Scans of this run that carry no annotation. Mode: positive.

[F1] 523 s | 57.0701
Mass	rel_int [%]
53.002	100
55.054	27

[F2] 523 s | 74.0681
Mass	rel_int [%]
56.050	21
56.058	100
57.034	8
59.521	17
60.520	5
62.990	4
68.527	8
71.029	7
71.530	4
74.068	27

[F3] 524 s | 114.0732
Mass	rel_int [%]
69.070	4
72.081	6
72.937	100
73.047	14
79.054	4
90.948	66
91.057	63
96.081	2
97.065	2
108.958	16

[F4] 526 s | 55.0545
Mass	rel_int [%]
51.023	2
53.002	17
53.039	34
55.054	100

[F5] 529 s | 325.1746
Mass	rel_int [%]
101.059	1
137.023	22
187.038	3
207.112	1
225.123	3
265.048	1
283.059	23
297.075	2
307.164	2
325.175	100

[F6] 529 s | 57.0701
Mass	rel_int [%]
53.002	100

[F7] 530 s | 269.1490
Mass	rel_int [%]
70.065	5
121.065	21
195.113	2
205.133	15
209.128	2
233.128	20
246.034	3
251.139	19
251.178	2
269.151	100

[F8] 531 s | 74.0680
Mass	rel_int [%]
56.050	15
56.058	100
57.034	8
57.045	4
59.521	21
60.520	6
68.526	8
69.525	5
71.029	13
74.068	25

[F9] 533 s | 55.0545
Mass	rel_int [%]
51.023	2
53.002	18
53.039	41
55.054	100

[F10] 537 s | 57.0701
Mass	rel_int [%]
53.003	100

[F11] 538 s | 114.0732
Mass	rel_int [%]
55.054	2
68.050	2
71.029	8
72.081	7
72.937	100
73.047	18
80.034	5
90.948	67
91.057	73
108.958	18

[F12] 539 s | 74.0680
Mass	rel_int [%]
50.802	5
51.743	5
56.050	25
56.058	100
57.034	7
59.521	15
64.625	5
68.526	13
71.029	15
74.068	24

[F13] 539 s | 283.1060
Mass	rel_int [%]
52.969	1
89.033	1
89.059	1
116.071	1
140.144	1
193.169	1
237.126	2
238.770	1
255.136	1
283.107	100

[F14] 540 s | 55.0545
Mass	rel_int [%]
51.023	2
53.002	17
53.039	38
55.055	100

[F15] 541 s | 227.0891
Mass	rel_int [%]
86.096	65
171.058	2
181.049	4
182.081	2
191.106	5
199.181	7
227.089	100

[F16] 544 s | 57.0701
Mass	rel_int [%]
53.003	100

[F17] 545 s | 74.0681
Mass	rel_int [%]
56.050	21
56.058	100
57.034	8
59.521	21
60.520	8
63.151	5
68.526	10
69.027	6
71.029	8
74.068	31

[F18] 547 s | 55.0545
Mass	rel_int [%]
53.002	16
53.039	36
55.054	100

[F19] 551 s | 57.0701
Mass	rel_int [%]
53.002	100

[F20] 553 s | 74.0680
Mass	rel_int [%]
54.042	6
56.058	100
57.034	9
59.521	27
60.022	6
68.526	14
69.027	10
71.029	15
72.028	7
74.068	33

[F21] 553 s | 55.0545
Mass	rel_int [%]
51.023	2
53.002	16
53.039	39
55.054	100

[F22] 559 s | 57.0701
Mass	rel_int [%]
53.002	100

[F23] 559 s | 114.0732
Mass	rel_int [%]
55.054	4
68.050	3
71.029	3
72.081	7
72.937	95
73.047	25
90.948	61
91.057	100
93.036	2
108.958	17

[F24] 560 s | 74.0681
Mass	rel_int [%]
56.058	100
57.034	9
59.521	26
60.022	5
60.520	7
68.526	14
69.525	4
71.029	18
74.068	17

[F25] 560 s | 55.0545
Mass	rel_int [%]
51.023	2
53.003	18
53.039	34
55.055	100

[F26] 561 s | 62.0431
Mass	rel_int [%]
53.837	4
58.149	4
59.521	12
62.043	100

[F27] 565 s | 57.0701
Mass	rel_int [%]
53.003	100

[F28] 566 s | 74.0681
Mass	rel_int [%]
56.050	22
56.058	100
57.034	10
59.521	32
60.022	7
60.520	15
68.526	9
69.027	5
71.029	16
74.068	22

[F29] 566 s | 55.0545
Mass	rel_int [%]
51.023	2
53.003	17
53.039	39
55.055	100

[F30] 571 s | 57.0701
Mass	rel_int [%]
53.003	100

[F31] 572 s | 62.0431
Mass	rel_int [%]
50.213	4
58.289	5
59.521	17
62.043	100

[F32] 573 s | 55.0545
Mass	rel_int [%]
51.023	2
53.002	16
53.039	35
55.054	100

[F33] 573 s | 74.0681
Mass	rel_int [%]
56.050	22
56.058	100
57.034	10
59.521	27
60.520	7
68.526	14
69.027	7
71.029	20
72.028	8
74.068	21

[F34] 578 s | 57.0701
Mass	rel_int [%]
53.003	100

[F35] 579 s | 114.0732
Mass	rel_int [%]
68.050	2
71.029	4
72.081	5
72.937	73
73.047	23
79.021	2
90.948	51
91.057	100
93.037	2
108.958	12

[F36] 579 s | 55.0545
Mass	rel_int [%]
51.023	2
53.002	17
53.039	31
55.054	100

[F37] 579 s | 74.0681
Mass	rel_int [%]
56.050	21
56.058	100
57.034	12
59.521	30
60.022	8
60.520	5
68.526	11
71.029	19
72.028	8
74.068	33

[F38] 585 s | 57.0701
Mass	rel_int [%]
53.002	100

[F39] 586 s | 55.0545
Mass	rel_int [%]
51.023	2
53.002	15
53.039	34
55.054	100

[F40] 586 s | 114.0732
Mass	rel_int [%]
69.070	3
71.029	3
72.081	5
72.937	63
73.047	23
90.948	41
91.057	100
108.958	11
109.068	2
114.073	3

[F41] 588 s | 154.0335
Mass	rel_int [%]
71.940	73
94.065	46
112.966	90
126.054	60
126.091	60
131.030	80
136.047	47
136.075	100
140.036	62
148.976	52

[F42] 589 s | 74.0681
Mass	rel_int [%]
55.886	4
56.050	14
56.058	100
56.832	4
57.034	13
59.521	13
60.520	4
68.526	18
71.029	7
74.068	19

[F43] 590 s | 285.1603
Mass	rel_int [%]
139.087	4
160.133	6
167.081	4
229.123	4
239.070	4
239.177	14
267.065	4
267.140	4
267.170	100
285.156	7

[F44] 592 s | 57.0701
Mass	rel_int [%]
53.002	100

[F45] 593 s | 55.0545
Mass	rel_int [%]
53.002	18
53.039	37
55.055	100

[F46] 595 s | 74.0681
Mass	rel_int [%]
56.050	18
56.058	100
57.339	4
59.521	32
60.520	5
62.101	5
63.232	4
68.526	16
71.029	20
74.068	34

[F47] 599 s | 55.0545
Mass	rel_int [%]
51.023	2
53.002	20
53.039	39
55.054	100

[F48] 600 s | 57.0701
Mass	rel_int [%]
53.002	100

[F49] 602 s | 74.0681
Mass	rel_int [%]
56.050	22
56.058	100
57.034	13
59.521	38
60.520	5
68.526	15
71.029	18
72.028	7
74.068	24

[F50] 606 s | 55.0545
Mass	rel_int [%]
51.023	2
53.002	19
53.039	37
55.054	100

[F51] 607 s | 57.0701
Mass	rel_int [%]
53.002	100

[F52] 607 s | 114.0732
Mass	rel_int [%]
71.029	3
72.081	5
72.937	51
73.047	23
79.021	2
80.034	2
90.948	36
91.057	100
108.958	9
114.073	2

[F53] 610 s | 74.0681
Mass	rel_int [%]
54.042	6
56.050	14
56.058	100
57.034	9
59.521	28
60.022	6
68.526	19
71.029	17
72.028	6
74.068	23

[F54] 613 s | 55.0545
Mass	rel_int [%]
51.023	1
52.619	1
53.002	19
53.039	35
55.054	100

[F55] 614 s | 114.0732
Mass	rel_int [%]
71.029	3
72.081	5
72.937	47
73.047	22
79.021	2
90.948	32
91.057	100
93.036	2
108.958	8
114.073	3

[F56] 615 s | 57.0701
Mass	rel_int [%]
53.003	100

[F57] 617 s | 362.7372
Mass	rel_int [%]
77.932	100
78.044	62
249.123	58

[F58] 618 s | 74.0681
Mass	rel_int [%]
56.050	15
56.058	100
57.034	11
59.521	35
60.520	10
68.526	18
71.029	14
71.265	5
74.068	27

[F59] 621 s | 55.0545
Mass	rel_int [%]
51.023	2
53.002	22
53.039	37
55.054	100

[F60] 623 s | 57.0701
Mass	rel_int [%]
53.003	100

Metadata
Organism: Homo sapiens
Preparation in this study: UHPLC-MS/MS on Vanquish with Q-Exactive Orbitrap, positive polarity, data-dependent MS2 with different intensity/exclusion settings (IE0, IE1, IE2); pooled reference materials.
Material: stool
Method: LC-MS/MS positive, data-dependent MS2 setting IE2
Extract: lyophilized
Treatment: omnivore diet
Study: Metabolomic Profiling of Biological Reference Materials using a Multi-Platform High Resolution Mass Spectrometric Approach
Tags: Metabolomics, Biofluid
Repository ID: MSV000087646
